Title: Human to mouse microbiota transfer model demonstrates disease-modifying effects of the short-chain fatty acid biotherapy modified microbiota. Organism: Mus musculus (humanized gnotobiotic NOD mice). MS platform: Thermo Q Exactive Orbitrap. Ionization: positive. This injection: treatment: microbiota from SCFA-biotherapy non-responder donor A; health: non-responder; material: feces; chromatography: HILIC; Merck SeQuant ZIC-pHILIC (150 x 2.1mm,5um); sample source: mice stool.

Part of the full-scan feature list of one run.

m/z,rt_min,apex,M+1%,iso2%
330.116,13.04,4.9e6,-,-
475.326,13.04,3.7e6,-,-
345.046,13.04,2.9e6,-,-
146.138,13.04,2.0e6,-,-
289.152,13.04,1.9e6,-,-
297.119,13.04,1.8e6,-,-
400.219,13.04,1.7e6,-,-
351.155,13.04,1.6e6,-,-
267.097,13.04,1.2e6,-,-
255.107,13.05,5.2e6,-,-
161.092,13.05,3.5e6,-,-
148.122,13.05,1.5e6,-,-
123.044,13.05,1.4e6,-,-
429.199,13.05,1.3e6,-,-
165.055,13.07,5.5e6,-,-
364.199,13.07,4.3e6,-,-
282.120,13.07,4.0e6,-,-
214.119,13.07,3.6e6,-,-
192.109,13.07,2.9e6,-,-
314.145,13.07,2.0e6,-,-
309.140,13.07,1.9e6,-,-
276.108,13.07,1.8e6,-,-
163.061,13.07,1.4e6,-,-
427.183,13.07,1.3e6,-,-
272.234,13.07,1.3e6,-,-
334.162,13.07,1.2e6,-,-
231.146,13.08,3.0e6,-,-
254.139,13.08,1.5e6,-,-
145.050,13.08,1.4e6,-,-
207.077,13.08,1.2e6,-,-
202.108,13.10,5.5e6,13,-
272.137,13.10,4.7e6,-,-
218.139,13.10,4.4e6,-,-
208.119,13.10,3.4e6,-,-
347.125,13.10,2.8e6,-,-
100.076,13.10,1.9e6,-,-
361.199,13.10,1.9e6,-,-
278.112,13.10,1.3e6,-,-
305.085,13.10,1.2e6,-,-
260.149,13.11,4.3e6,-,-
